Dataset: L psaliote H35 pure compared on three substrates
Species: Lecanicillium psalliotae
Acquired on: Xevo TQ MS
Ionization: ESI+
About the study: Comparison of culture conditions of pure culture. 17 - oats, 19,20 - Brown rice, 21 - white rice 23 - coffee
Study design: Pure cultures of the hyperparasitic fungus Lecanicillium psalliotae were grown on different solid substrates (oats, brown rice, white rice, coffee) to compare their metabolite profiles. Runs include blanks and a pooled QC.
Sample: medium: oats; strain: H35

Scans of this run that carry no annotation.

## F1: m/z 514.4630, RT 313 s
m/z | Abundance
----- | -----
514.4578 | 999
499.3054 | 110
498.3633 | 70
498.3308 | 63
496.3561 | 177
495.3457 | 72
484.3394 | 97
471.2017 | 64
455.2839 | 73
385.1172 | 62
374.1249 | 66
358.1263 | 115
357.1250 | 86
335.1670 | 70
297.1503 | 61
270.2017 | 65
236.1506 | 195
200.1673 | 105

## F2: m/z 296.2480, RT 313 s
m/z | Abundance
----- | -----
284.1566 | 26
282.0749 | 56
281.1438 | 40
280.2698 | 25
280.1186 | 33
279.1684 | 30
279.1377 | 30
277.2126 | 29
277.1576 | 31
255.2872 | 276
254.2850 | 999
244.0611 | 67
239.1370 | 52
237.1646 | 26
231.1280 | 28
229.0493 | 25
228.1455 | 28
221.1306 | 25

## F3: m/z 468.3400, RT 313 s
m/z | Abundance
----- | -----
468.3455 | 999
453.3457 | 21
453.2570 | 15
452.3473 | 67
451.3408 | 15
451.2774 | 23
451.2458 | 25
450.3321 | 39
422.1565 | 19
410.1979 | 15
409.2690 | 16
409.2060 | 25
365.2220 | 17
326.1215 | 17
294.1246 | 26
267.1031 | 15
256.1065 | 15
229.1551 | 25

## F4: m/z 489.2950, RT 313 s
m/z | Abundance
----- | -----
489.2994 | 999
475.2751 | 418
475.2487 | 668
472.3743 | 241
471.3154 | 216
470.3612 | 464
456.0906 | 283
447.1463 | 249
429.1106 | 217
372.2355 | 267
334.1585 | 316
329.1295 | 195
300.0493 | 270
298.1381 | 266
223.1442 | 584
185.0733 | 257
178.1040 | 192
177.1027 | 689

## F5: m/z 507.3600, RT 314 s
m/z | Abundance
----- | -----
507.3573 | 999
492.2758 | 38
489.2623 | 26
474.3294 | 29
467.1332 | 43
447.2401 | 29
446.3073 | 29
436.1894 | 45
397.1396 | 42
394.1527 | 34
391.1024 | 25
355.2075 | 29
354.2717 | 49
353.2643 | 37
336.1259 | 29
296.0872 | 62
223.1427 | 38
154.1197 | 37

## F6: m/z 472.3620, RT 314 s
m/z | Abundance
----- | -----
457.2892 | 999
456.2459 | 581
454.3717 | 331
439.2942 | 388
439.2756 | 457
438.2291 | 333
429.1188 | 525
396.2980 | 488
395.2934 | 342
385.0934 | 394
309.1777 | 299
299.1613 | 424
277.1460 | 262
271.2058 | 592
253.1953 | 539
243.1374 | 432
213.1293 | 337
189.0914 | 530

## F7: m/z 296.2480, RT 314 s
m/z | Abundance
----- | -----
282.2777 | 120
281.1600 | 111
280.0770 | 32
277.1550 | 33
270.2825 | 36
264.1537 | 51
257.1192 | 25
255.2898 | 217
254.2836 | 999
253.1682 | 37
239.1375 | 29
238.1690 | 26
237.1241 | 40
225.1271 | 29
222.0995 | 37
211.1117 | 51
122.0484 | 50
96.0868 | 28

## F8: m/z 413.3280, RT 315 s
m/z | Abundance
----- | -----
396.3231 | 999
395.3231 | 181
394.3099 | 295
376.1155 | 165
371.1807 | 155
357.2639 | 147
357.2519 | 370
354.2988 | 419
346.1878 | 225
343.2359 | 339
340.3233 | 152
312.2521 | 259
283.2603 | 199
271.2042 | 289
253.1906 | 382
223.1426 | 406
177.1047 | 501
175.1151 | 181

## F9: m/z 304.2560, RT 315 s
m/z | Abundance
----- | -----
213.2397 | 149
212.2370 | 999
91.0546 | 172

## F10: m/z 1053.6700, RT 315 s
m/z | Abundance
----- | -----
1051.4866 | 999
1035.4410 | 85
941.4531 | 96
940.4339 | 104
925.4211 | 93
923.6700 | 91
922.4266 | 242
799.2344 | 88
575.1823 | 87
541.2510 | 81
302.3109 | 79

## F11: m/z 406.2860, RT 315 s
m/z | Abundance
----- | -----
392.2756 | 193
391.3063 | 215
389.2902 | 368
388.3016 | 175
387.2707 | 210
373.2537 | 172
360.0852 | 147
351.1723 | 610
335.1942 | 188
324.1058 | 173
323.1031 | 999
289.1923 | 160
280.1642 | 187
277.1974 | 185
198.1261 | 286
183.1164 | 182
151.0067 | 144
110.0583 | 266

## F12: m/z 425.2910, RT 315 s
m/z | Abundance
----- | -----
409.3111 | 603
409.2830 | 313
409.2656 | 534
408.3256 | 540
407.3047 | 318
407.2830 | 550
407.2556 | 297
339.2331 | 296
324.1972 | 294
323.1013 | 288
309.1752 | 308
285.1841 | 381
283.1683 | 354
265.0933 | 394
253.1653 | 288
251.1445 | 454
225.1239 | 303
124.0389 | 999

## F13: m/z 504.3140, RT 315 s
m/z | Abundance
----- | -----
504.3084 | 653
487.3679 | 55
487.2424 | 48
486.3609 | 70
465.2741 | 55
435.2696 | 48
420.2446 | 59
415.2525 | 74
404.3112 | 48
397.2496 | 158
396.2539 | 336
353.2646 | 212
352.2634 | 999
346.1251 | 65
344.1273 | 72
223.1412 | 116
206.1546 | 49
177.1008 | 183

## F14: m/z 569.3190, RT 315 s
m/z | Abundance
----- | -----
551.2615 | 659
551.2392 | 594
550.2376 | 524
550.1580 | 999
528.2684 | 599
528.1636 | 572
514.1371 | 573
498.1638 | 539
494.2768 | 695
464.1688 | 535
424.1728 | 552
389.2169 | 717
382.1561 | 561
364.1960 | 547
352.1030 | 638
289.0582 | 694
263.1802 | 521
135.0439 | 524

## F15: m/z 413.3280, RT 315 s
m/z | Abundance
----- | -----
396.3188 | 372
343.2323 | 224
341.3322 | 233
341.2416 | 414
340.3279 | 464
340.3101 | 224
312.7561 | 523
312.2553 | 554
283.2646 | 447
273.1494 | 219
272.2124 | 198
271.2066 | 524
253.1936 | 999
248.0889 | 178
211.1460 | 195
202.1069 | 509
175.1097 | 225
91.0506 | 174

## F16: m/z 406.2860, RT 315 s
m/z | Abundance
----- | -----
392.3007 | 231
389.2802 | 331
388.2649 | 163
365.1837 | 267
365.1183 | 205
351.1747 | 216
324.1049 | 316
323.1032 | 999
321.2209 | 176
281.1889 | 239
275.0775 | 214
269.1492 | 318
249.1575 | 308
225.1591 | 243
223.1470 | 339
201.0867 | 249
183.1176 | 176
110.0615 | 198

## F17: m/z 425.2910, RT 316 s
m/z | Abundance
----- | -----
410.2319 | 999
409.3138 | 202
408.3417 | 263
408.3109 | 143
408.2738 | 148
407.2939 | 275
353.1486 | 138
337.2190 | 145
314.1447 | 205
294.1539 | 178
283.1675 | 266
279.1084 | 231
271.1353 | 126
251.1135 | 211
250.1082 | 347
249.1060 | 206
126.0497 | 136
119.0857 | 137

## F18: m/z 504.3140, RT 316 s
m/z | Abundance
----- | -----
504.3127 | 999
487.3088 | 135
487.2562 | 318
486.3480 | 255
434.2622 | 163
420.2502 | 370
415.2467 | 134
405.1059 | 211
403.2198 | 200
396.2536 | 379
377.1329 | 420
363.1708 | 260
353.2649 | 210
352.2653 | 695
344.1298 | 159
324.2005 | 133
215.0848 | 214
178.1083 | 133

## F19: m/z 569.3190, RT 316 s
m/z | Abundance
----- | -----
569.3216 | 930
553.2518 | 273
552.3460 | 239
551.3398 | 262
532.1597 | 216
530.1672 | 999
529.2268 | 150
529.1553 | 141
528.1607 | 892
527.1422 | 419
526.1871 | 142
525.1795 | 222
514.1200 | 145
509.2043 | 163
498.0992 | 219
484.1037 | 410
467.1692 | 152
120.0764 | 304

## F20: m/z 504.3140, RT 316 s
m/z | Abundance
----- | -----
488.3737 | 489
488.1652 | 308
474.2692 | 265
462.2112 | 364
435.2043 | 256
420.2460 | 805
414.2390 | 476
403.2334 | 443
396.2586 | 291
385.2265 | 261
382.1051 | 276
352.2661 | 999
352.2475 | 260
348.1203 | 398
344.1225 | 279
289.1856 | 367
232.1107 | 823
216.1205 | 337

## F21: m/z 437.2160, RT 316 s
m/z | Abundance
----- | -----
420.2179 | 47
411.2361 | 77
410.2324 | 328
364.1924 | 84
363.1915 | 514
325.1467 | 121
324.1440 | 631
315.2299 | 40
251.1181 | 55
251.1044 | 84
250.1067 | 999
248.0911 | 39
232.0994 | 57
180.1019 | 42
167.0346 | 88
121.0664 | 46
86.0958 | 90
84.0811 | 66

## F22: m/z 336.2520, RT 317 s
m/z | Abundance
----- | -----
336.2481 | 32
322.2691 | 24
318.2509 | 24
294.2788 | 103
277.2719 | 268
276.2689 | 999
274.2563 | 32
259.2444 | 46
194.1878 | 35
147.1208 | 29
142.0831 | 23
133.1018 | 23
128.0708 | 81
108.0795 | 76
95.0846 | 41
94.0660 | 41
93.0704 | 27
81.0670 | 30

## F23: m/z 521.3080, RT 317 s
m/z | Abundance
----- | -----
521.3010 | 999
504.2879 | 70
503.2908 | 169
493.3047 | 48
477.4200 | 35
476.4207 | 100
446.2209 | 36
436.1939 | 41
426.2464 | 149
425.2440 | 568
408.2295 | 121
407.2335 | 262
346.3094 | 39
342.2058 | 40
300.1579 | 46
246.1427 | 43
192.1005 | 108
180.1030 | 41

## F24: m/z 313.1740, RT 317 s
m/z | Abundance
----- | -----
313.1751 | 58
295.2030 | 99
285.0822 | 67
283.2648 | 58
270.1924 | 219
269.1899 | 999
266.1261 | 314
251.1775 | 121
243.0646 | 58
225.1696 | 103
225.1567 | 106
212.1460 | 88
211.1472 | 524
197.1331 | 67
183.1138 | 58
181.0965 | 69
173.0968 | 80
159.1179 | 78

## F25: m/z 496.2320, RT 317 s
m/z | Abundance
----- | -----
496.2294 | 999
481.3637 | 27
480.3611 | 26
480.3004 | 17
479.3702 | 20
479.3427 | 25
479.3024 | 22
478.3578 | 44
466.3273 | 21
459.2141 | 83
383.1942 | 34
345.2385 | 29
335.2667 | 17
275.1753 | 58
271.0819 | 30
237.1574 | 19
236.1470 | 86
168.1381 | 22

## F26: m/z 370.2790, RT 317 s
m/z | Abundance
----- | -----
353.2190 | 509
353.0535 | 449
346.1237 | 791
345.0633 | 444
342.1347 | 420
333.1547 | 999
333.1393 | 823
331.1582 | 826
331.1299 | 763
329.1183 | 454
327.9971 | 484
300.0931 | 471
261.1611 | 533
240.0709 | 422
211.1202 | 447
133.0949 | 495
121.1012 | 574
117.0693 | 424

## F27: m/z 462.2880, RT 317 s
m/z | Abundance
----- | -----
462.2941 | 999
444.3540 | 42
432.2761 | 56
377.2139 | 72
369.2367 | 41
349.2238 | 53
349.2105 | 109
317.2023 | 40
313.2141 | 113
303.1721 | 47
283.1610 | 55
275.1756 | 169
274.1660 | 43
243.1375 | 56
180.1011 | 50
157.1075 | 49
124.0708 | 50
95.0542 | 63

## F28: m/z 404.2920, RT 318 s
m/z | Abundance
----- | -----
389.2575 | 365
389.1523 | 212
388.0813 | 331
387.2639 | 472
386.2553 | 240
385.2473 | 371
374.2161 | 263
371.0700 | 237
357.2173 | 306
353.0792 | 311
335.1950 | 283
333.1526 | 231
331.2393 | 235
331.1141 | 352
287.0529 | 345
262.1648 | 422
173.1301 | 208
110.0618 | 999

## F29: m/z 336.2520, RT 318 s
m/z | Abundance
----- | -----
321.2600 | 171
320.2586 | 999
319.1494 | 56
307.1821 | 64
305.1415 | 148
296.1319 | 62
294.1487 | 58
277.2660 | 65
276.2690 | 328
268.1156 | 154
260.1139 | 62
259.1154 | 135
258.1264 | 73
253.2086 | 72
238.1102 | 85
227.1837 | 57
227.1040 | 50
225.0678 | 99

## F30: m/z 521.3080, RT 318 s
m/z | Abundance
----- | -----
521.3057 | 999
504.3889 | 57
504.2453 | 86
503.2938 | 118
503.2553 | 92
485.2007 | 64
481.2903 | 108
479.2749 | 83
425.2400 | 190
409.2172 | 106
408.2377 | 70
407.2504 | 80
407.2334 | 226
260.1306 | 69
248.0936 | 86
243.0504 | 65
233.1372 | 57
197.1288 | 74

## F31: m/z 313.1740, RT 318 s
m/z | Abundance
----- | -----
313.1727 | 931
297.1576 | 537
295.2094 | 547
277.1948 | 541
274.1433 | 575
269.1896 | 729
269.1585 | 675
267.1574 | 521
255.1472 | 509
235.1062 | 491
223.1545 | 558
221.1414 | 537
202.1061 | 999
197.1345 | 504
183.1217 | 948
181.1023 | 654
171.1153 | 933
161.0943 | 516

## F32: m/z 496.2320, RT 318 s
m/z | Abundance
----- | -----
496.2267 | 999
481.3681 | 106
481.3023 | 116
480.3590 | 190
479.2758 | 146
478.3805 | 128
478.2196 | 139
466.3260 | 185
459.2177 | 131
419.2131 | 104
404.0634 | 100
354.2273 | 89
309.1559 | 171
302.2264 | 110
236.1501 | 197
211.1147 | 91
161.1345 | 120
151.0767 | 87

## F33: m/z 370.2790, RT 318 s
m/z | Abundance
----- | -----
353.1030 | 378
353.0657 | 304
351.1949 | 375
346.1280 | 361
340.2704 | 268
333.1612 | 999
331.1505 | 261
331.1344 | 458
325.0670 | 402
315.0551 | 410
297.0308 | 385
290.0726 | 486
287.0544 | 498
263.2343 | 291
259.1286 | 295
175.0698 | 267
109.0995 | 252
95.0864 | 311

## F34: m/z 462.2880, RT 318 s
m/z | Abundance
----- | -----
462.2943 | 999
448.3358 | 389
447.3109 | 252
445.3012 | 296
444.3011 | 303
443.3061 | 281
443.2847 | 426
403.2514 | 453
401.2793 | 416
401.1802 | 512
349.2150 | 272
345.2447 | 294
313.2138 | 845
295.2067 | 264
253.1983 | 302
248.1605 | 296
243.1348 | 344
159.0783 | 409

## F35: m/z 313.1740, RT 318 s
m/z | Abundance
----- | -----
313.1729 | 999
297.0383 | 271
296.0880 | 348
295.2064 | 477
295.1707 | 363
273.1266 | 281
270.1674 | 554
269.1972 | 310
257.1202 | 278
253.1987 | 695
253.1560 | 356
253.1127 | 406
242.1125 | 279
239.1408 | 294
227.1089 | 372
211.1431 | 399
199.1443 | 337
197.1326 | 298

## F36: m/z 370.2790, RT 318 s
m/z | Abundance
----- | -----
355.2394 | 462
355.0608 | 614
351.2029 | 457
346.1351 | 475
340.2645 | 999
333.1454 | 584
329.1404 | 440
329.1021 | 696
318.0621 | 907
315.0502 | 366
299.1735 | 352
290.0025 | 577
288.0519 | 360
287.0524 | 504
286.1991 | 539
285.1926 | 364
281.0896 | 354
268.2143 | 432

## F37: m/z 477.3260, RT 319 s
m/z | Abundance
----- | -----
477.3330 | 999
447.3176 | 11
447.2917 | 6
446.3322 | 6
446.3029 | 17
445.3038 | 74
430.1920 | 7
406.0951 | 8
383.3013 | 6
378.2532 | 6
375.8924 | 6
369.2863 | 7
369.2622 | 7
366.2073 | 7
365.2068 | 15
282.1266 | 7
281.1500 | 7
184.0721 | 21

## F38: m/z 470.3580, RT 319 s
m/z | Abundance
----- | -----
470.3635 | 999
455.3722 | 7
455.2857 | 8
454.3644 | 31
453.3540 | 50
452.3516 | 136
436.3582 | 17
432.1834 | 9
409.1990 | 7
408.1896 | 31
397.1743 | 9
338.1394 | 7
324.1439 | 7
311.1472 | 9
310.1434 | 34
284.0894 | 9
279.1130 | 10
184.0734 | 13

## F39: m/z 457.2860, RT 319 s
m/z | Abundance
----- | -----
457.2907 | 999
442.3056 | 102
441.3019 | 313
439.2880 | 195
424.2954 | 88
423.2895 | 144
422.2737 | 87
421.2749 | 113
351.1944 | 107
261.1499 | 106
259.1337 | 100
243.1379 | 379
242.1243 | 77
241.1232 | 136
225.1274 | 91
179.1393 | 110
173.0979 | 128
161.1357 | 162

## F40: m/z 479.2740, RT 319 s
m/z | Abundance
----- | -----
479.2785 | 999
465.2886 | 22
465.1868 | 24
464.2814 | 39
464.1785 | 21
463.2798 | 25
463.0976 | 24
462.1192 | 21
450.2601 | 28
404.2603 | 18
397.1417 | 18
379.2306 | 48
357.0606 | 19
319.2122 | 56
315.2309 | 85
191.1088 | 19
149.1301 | 25
125.1273 | 18

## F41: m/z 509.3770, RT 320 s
m/z | Abundance
----- | -----
509.3735 | 999
495.3230 | 26
494.3707 | 48
492.3569 | 30
492.3130 | 25
491.3605 | 51
491.2242 | 24
480.1707 | 37
480.1523 | 23
476.3477 | 32
452.3351 | 29
396.2032 | 30
347.0943 | 24
279.2367 | 20
249.0325 | 28
248.0871 | 71
226.0893 | 20
145.0921 | 44

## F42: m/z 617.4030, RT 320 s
m/z | Abundance
----- | -----
601.3853 | 280
601.2933 | 485
601.2112 | 559
600.5043 | 324
600.3735 | 420
600.3108 | 241
599.4999 | 484
588.1873 | 999
587.2265 | 404
584.1935 | 288
558.3594 | 241
421.1457 | 276
404.1385 | 473
381.1137 | 410
253.1947 | 565
247.0995 | 334
197.1331 | 429
194.1200 | 276

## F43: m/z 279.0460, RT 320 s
m/z | Abundance
----- | -----
264.2600 | 71
261.1353 | 87
251.0839 | 65
250.1705 | 88
239.0815 | 98
237.1629 | 61
237.1014 | 81
235.1506 | 81
235.1115 | 65
225.0754 | 84
222.1071 | 70
209.1303 | 90
202.0508 | 262
201.0459 | 999
195.0753 | 202
195.0550 | 67
183.1131 | 77
133.1062 | 71

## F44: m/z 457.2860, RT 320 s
m/z | Abundance
----- | -----
442.3032 | 310
441.3015 | 999
439.2859 | 447
439.2244 | 151
438.2284 | 452
424.2870 | 193
423.2863 | 602
421.2771 | 241
411.2882 | 226
411.2374 | 193
410.2359 | 332
346.1256 | 166
301.1781 | 341
285.1809 | 149
261.1471 | 391
243.1374 | 144
189.0915 | 148
173.0938 | 199

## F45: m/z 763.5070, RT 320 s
m/z | Abundance
----- | -----
763.5172 | 503
746.4362 | 281
703.3951 | 251
702.3160 | 245
635.2319 | 289
590.2359 | 251
551.1857 | 253
498.3787 | 413
340.1996 | 324
300.2950 | 263
254.1963 | 252
253.1984 | 999
208.1014 | 370
197.1255 | 360
157.0992 | 215
85.0287 | 218
81.0359 | 220
71.0567 | 375

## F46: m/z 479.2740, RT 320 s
m/z | Abundance
----- | -----
479.2772 | 999
465.1826 | 94
464.3368 | 60
464.2782 | 155
450.2671 | 154
439.1840 | 108
404.2615 | 61
380.2461 | 62
379.2282 | 400
351.2372 | 69
347.2539 | 71
347.1232 | 58
319.2102 | 220
315.2316 | 350
245.1557 | 62
191.1044 | 103
149.1329 | 126
147.1116 | 78

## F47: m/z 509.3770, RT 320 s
m/z | Abundance
----- | -----
509.3716 | 999
494.3012 | 53
493.2729 | 37
492.3486 | 52
491.3893 | 40
491.3607 | 44
480.1739 | 41
467.2780 | 40
452.3456 | 55
439.2366 | 39
363.1707 | 37
349.1776 | 99
336.1985 | 45
317.2191 | 44
280.1165 | 66
279.1117 | 42
276.1643 | 52
236.1485 | 69

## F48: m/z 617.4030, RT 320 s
m/z | Abundance
----- | -----
601.4065 | 471
601.3232 | 521
599.4938 | 683
599.2294 | 460
588.1854 | 875
587.2420 | 699
584.3976 | 624
578.1995 | 506
572.3005 | 497
498.3797 | 488
469.3272 | 471
376.1630 | 475
253.1919 | 999
236.1458 | 549
225.1076 | 541
180.0991 | 511
145.1007 | 467
83.0789 | 621

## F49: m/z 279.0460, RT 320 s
m/z | Abundance
----- | -----
264.2656 | 56
261.0900 | 39
248.0862 | 49
239.1634 | 385
239.0857 | 54
237.1061 | 55
223.1407 | 50
220.1135 | 52
219.1027 | 256
209.1335 | 40
209.1001 | 41
205.0864 | 96
202.0502 | 115
201.0460 | 999
195.0512 | 40
173.0526 | 42

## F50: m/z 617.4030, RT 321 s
m/z | Abundance
----- | -----
617.4033 | 999
602.3271 | 283
600.3688 | 428
599.5184 | 336
599.4915 | 394
588.1967 | 374
584.4066 | 302
572.2009 | 346
548.4773 | 354
544.1578 | 336
533.2549 | 314
522.1960 | 338
498.3839 | 282
458.2467 | 346
302.1342 | 421
250.1042 | 340
236.1507 | 292
69.0725 | 290

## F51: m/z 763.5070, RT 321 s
m/z | Abundance
----- | -----
763.5019 | 323
748.4209 | 513
746.4182 | 297
746.3177 | 348
745.4073 | 434
733.2986 | 309
711.1562 | 325
657.2155 | 332
621.3141 | 315
572.1786 | 491
509.5862 | 296
474.1638 | 447
343.2089 | 306
253.1954 | 999
157.1004 | 355
147.1138 | 353
110.0690 | 325
109.0265 | 520

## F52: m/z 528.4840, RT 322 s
m/z | Abundance
----- | -----
514.4412 | 140
514.4061 | 481
513.3156 | 162
512.3041 | 100
511.2654 | 116
485.3690 | 100
454.3861 | 84
367.1982 | 122
334.1469 | 94
312.2915 | 214
302.1377 | 94
280.0774 | 96
274.1585 | 153
265.0963 | 102
262.0716 | 100
237.0626 | 166
214.1400 | 95
200.1658 | 999

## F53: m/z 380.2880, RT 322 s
m/z | Abundance
----- | -----
364.3089 | 26
363.3080 | 298
362.3050 | 999
351.3066 | 54
350.3068 | 241
320.2914 | 112
303.2949 | 21
302.2835 | 114
290.2822 | 18
208.1323 | 19
194.1162 | 48
186.1126 | 16
182.1167 | 29
180.1024 | 53
168.1002 | 25
148.1116 | 22
142.0878 | 62
82.0650 | 22

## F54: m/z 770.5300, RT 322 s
m/z | Abundance
----- | -----
741.2697 | 85
713.3889 | 95
645.3571 | 88
501.3219 | 108
443.0758 | 123
414.1485 | 136
360.1125 | 99
330.1348 | 118
280.2610 | 245
262.2484 | 135
235.1456 | 175
191.1765 | 101
184.0872 | 114
184.0725 | 881
152.0700 | 371
135.0694 | 85
134.0598 | 999
86.0979 | 92

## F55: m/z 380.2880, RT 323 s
m/z | Abundance
----- | -----
364.1158 | 77
363.3080 | 361
362.3040 | 999
351.3019 | 56
350.3050 | 302
342.1727 | 63
341.2254 | 251
341.1360 | 51
339.2299 | 47
332.1636 | 47
320.2945 | 168
302.2867 | 120
241.1396 | 75
194.1157 | 52
186.1182 | 50
180.0921 | 54
142.0856 | 150
140.0343 | 45

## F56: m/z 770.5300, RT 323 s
m/z | Abundance
----- | -----
770.5195 | 128
755.3801 | 78
753.2367 | 72
680.4270 | 80
451.1696 | 85
446.2502 | 117
416.2067 | 76
358.6568 | 119
352.0396 | 70
280.2629 | 195
262.2539 | 77
248.0930 | 85
247.0132 | 73
184.0719 | 999
152.0681 | 114
134.0615 | 209
120.0822 | 114
86.0957 | 104

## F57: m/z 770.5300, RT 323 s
m/z | Abundance
----- | -----
770.5189 | 278
754.2354 | 90
753.5051 | 88
615.1447 | 112
565.3092 | 87
457.3280 | 99
448.2238 | 83
371.1721 | 84
370.1769 | 93
353.1734 | 92
351.0948 | 115
293.2240 | 97
280.2574 | 125
278.0977 | 96
184.0741 | 999
144.0789 | 97
134.0596 | 208
111.0839 | 100

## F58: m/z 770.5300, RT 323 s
m/z | Abundance
----- | -----
770.5402 | 470
754.3623 | 157
740.3827 | 205
733.5261 | 166
707.4062 | 256
649.8507 | 165
537.3814 | 141
489.2784 | 223
481.2805 | 181
442.3256 | 161
283.1062 | 134
280.2658 | 325
262.2529 | 181
248.0917 | 182
185.0717 | 143
184.0724 | 999
135.0655 | 180
134.0588 | 333

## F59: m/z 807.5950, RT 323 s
m/z | Abundance
----- | -----
766.5084 | 26
765.5009 | 82
764.4951 | 212
709.4531 | 121
708.4496 | 385
707.4482 | 999
691.4203 | 55
690.4224 | 166
500.3866 | 35
499.3801 | 253
498.3799 | 817
481.3676 | 72
480.3666 | 343
447.2131 | 27
445.2077 | 40
373.1791 | 22
371.1808 | 21
236.1491 | 216

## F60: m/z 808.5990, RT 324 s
m/z | Abundance
----- | -----
808.5895 | 44
765.5162 | 50
765.4850 | 168
764.4954 | 196
709.4581 | 168
708.4514 | 840
707.4488 | 955
692.4342 | 63
691.4249 | 206
690.4218 | 330
500.3814 | 75
499.3817 | 454
498.3798 | 999
481.3762 | 121
480.3655 | 516
448.1883 | 60
237.1512 | 85
236.1496 | 602

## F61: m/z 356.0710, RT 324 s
m/z | Abundance
----- | -----
341.2238 | 32
340.0954 | 31
339.2094 | 39
339.0925 | 44
338.0923 | 412
329.0830 | 29
328.1074 | 34
324.1819 | 31
315.2309 | 71
315.0810 | 32
311.1017 | 174
310.0975 | 999
302.0675 | 43
283.1310 | 30
282.0985 | 82
245.2265 | 41
174.1164 | 39
81.0699 | 33

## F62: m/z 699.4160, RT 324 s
m/z | Abundance
----- | -----
699.4144 | 81
683.4318 | 28
682.4156 | 33
680.4110 | 20
668.3043 | 19
656.3533 | 39
537.3026 | 29
498.3821 | 21
484.1929 | 22
409.2816 | 34
339.2060 | 19
304.0880 | 31
287.3146 | 167
286.3091 | 845
269.3019 | 223
268.3001 | 999
111.1126 | 19
97.1029 | 19

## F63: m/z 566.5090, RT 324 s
m/z | Abundance
----- | -----
551.3174 | 228
550.3395 | 162
550.2993 | 191
549.3640 | 184
549.3353 | 210
548.3038 | 238
534.3469 | 289
534.3257 | 163
461.2831 | 192
447.0685 | 145
412.2348 | 148
397.2030 | 164
383.1578 | 292
292.2229 | 148
284.1481 | 155
270.0975 | 170
200.1636 | 999
193.1626 | 162

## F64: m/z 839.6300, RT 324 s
m/z | Abundance
----- | -----
796.5149 | 153
740.4714 | 326
739.4730 | 748
725.4667 | 104
723.4552 | 193
722.4417 | 138
708.4255 | 91
528.2095 | 118
526.2639 | 170
499.3816 | 260
498.3769 | 999
481.3638 | 109
480.3678 | 381
470.3413 | 133
371.1666 | 158
370.1763 | 107
369.1519 | 88
236.1474 | 312

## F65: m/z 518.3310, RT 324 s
m/z | Abundance
----- | -----
518.3251 | 182
503.3282 | 11
502.3319 | 12
501.3050 | 13
500.3170 | 62
479.3160 | 29
479.2752 | 28
478.2744 | 21
477.2612 | 20
443.2915 | 13
290.0596 | 11
236.1535 | 17
185.0768 | 51
184.0732 | 999
163.0416 | 19
125.0004 | 58
104.1081 | 36
86.0970 | 69

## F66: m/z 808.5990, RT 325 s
m/z | Abundance
----- | -----
709.4855 | 57
709.4327 | 71
708.4526 | 249
707.4503 | 313
691.4149 | 67
679.2062 | 110
607.2219 | 74
499.3809 | 235
498.3810 | 999
494.1505 | 52
480.3696 | 326
466.2703 | 52
413.2555 | 57
410.1984 | 48
371.1600 | 55
337.2237 | 53
236.1506 | 120
184.0703 | 72

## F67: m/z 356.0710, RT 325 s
m/z | Abundance
----- | -----
356.0685 | 237
353.1988 | 377
340.1974 | 235
339.2061 | 303
338.0945 | 484
315.0995 | 171
311.0962 | 603
310.0979 | 999
302.0637 | 168
299.0783 | 336
296.1375 | 192
288.1851 | 189
284.2592 | 160
267.0021 | 284
245.1993 | 329
233.1241 | 190
223.1003 | 170
95.0853 | 202

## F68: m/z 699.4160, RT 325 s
m/z | Abundance
----- | -----
699.4265 | 114
684.4740 | 39
684.4073 | 64
669.2546 | 37
668.2304 | 129
667.2319 | 132
641.3530 | 42
496.1518 | 56
470.1789 | 53
468.1545 | 77
428.0257 | 37
371.1686 | 43
304.0814 | 162
287.3138 | 133
286.3092 | 771
275.1422 | 40
269.3007 | 178
268.3003 | 999

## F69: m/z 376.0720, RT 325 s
m/z | Abundance
----- | -----
339.2139 | 218
338.2313 | 273
337.2206 | 999
335.1855 | 317
333.0495 | 192
310.0485 | 188
309.0622 | 551
308.0983 | 289
308.0598 | 982
306.0454 | 321
295.1018 | 232
280.0633 | 187
272.1210 | 316
250.1663 | 495
249.1592 | 278
223.1445 | 228
171.1162 | 188
157.1037 | 249

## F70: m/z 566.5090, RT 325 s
m/z | Abundance
----- | -----
550.4923 | 360
550.3196 | 332
549.4809 | 339
549.4022 | 593
549.3582 | 555
548.3737 | 583
547.3272 | 400
536.2766 | 393
525.2723 | 419
481.2800 | 339
395.1187 | 332
383.1517 | 999
381.1449 | 433
369.1736 | 420
264.1969 | 337
236.1273 | 343
192.0593 | 363
169.0939 | 357

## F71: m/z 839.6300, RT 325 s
m/z | Abundance
----- | -----
822.4411 | 41
797.5208 | 73
796.5194 | 87
741.4774 | 74
740.4775 | 300
739.4747 | 595
723.4564 | 85
722.4439 | 117
683.4420 | 38
499.3972 | 110
499.3785 | 305
498.3796 | 999
481.3715 | 168
480.3663 | 418
413.1796 | 39
369.1723 | 59
246.0782 | 32
236.1477 | 218

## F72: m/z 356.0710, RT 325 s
m/z | Abundance
----- | -----
338.0982 | 326
332.1085 | 378
331.1053 | 462
330.1284 | 452
329.1752 | 284
319.1418 | 306
318.0611 | 714
315.1169 | 598
314.1298 | 569
310.0986 | 925
305.1698 | 467
299.1630 | 349
299.0827 | 999
296.2580 | 316
281.2547 | 301
275.0608 | 372
228.0013 | 470
206.0334 | 334

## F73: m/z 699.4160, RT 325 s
m/z | Abundance
----- | -----
681.3967 | 178
669.2384 | 161
669.2056 | 133
668.2274 | 260
667.2314 | 999
654.4082 | 237
639.2321 | 179
544.3606 | 299
539.3417 | 154
496.1364 | 547
468.1461 | 359
468.1113 | 140
421.0691 | 257
375.2769 | 141
304.0864 | 360
286.3087 | 771
268.2989 | 563
255.1781 | 142

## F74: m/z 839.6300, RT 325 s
m/z | Abundance
----- | -----
797.5142 | 43
796.5157 | 85
741.4818 | 54
740.4755 | 199
740.4447 | 50
739.4739 | 554
725.4623 | 43
723.4541 | 63
722.4477 | 74
722.4184 | 40
500.3910 | 71
499.3886 | 290
499.3599 | 114
498.3809 | 999
481.3694 | 100
480.3682 | 335
341.1461 | 43
236.1494 | 336
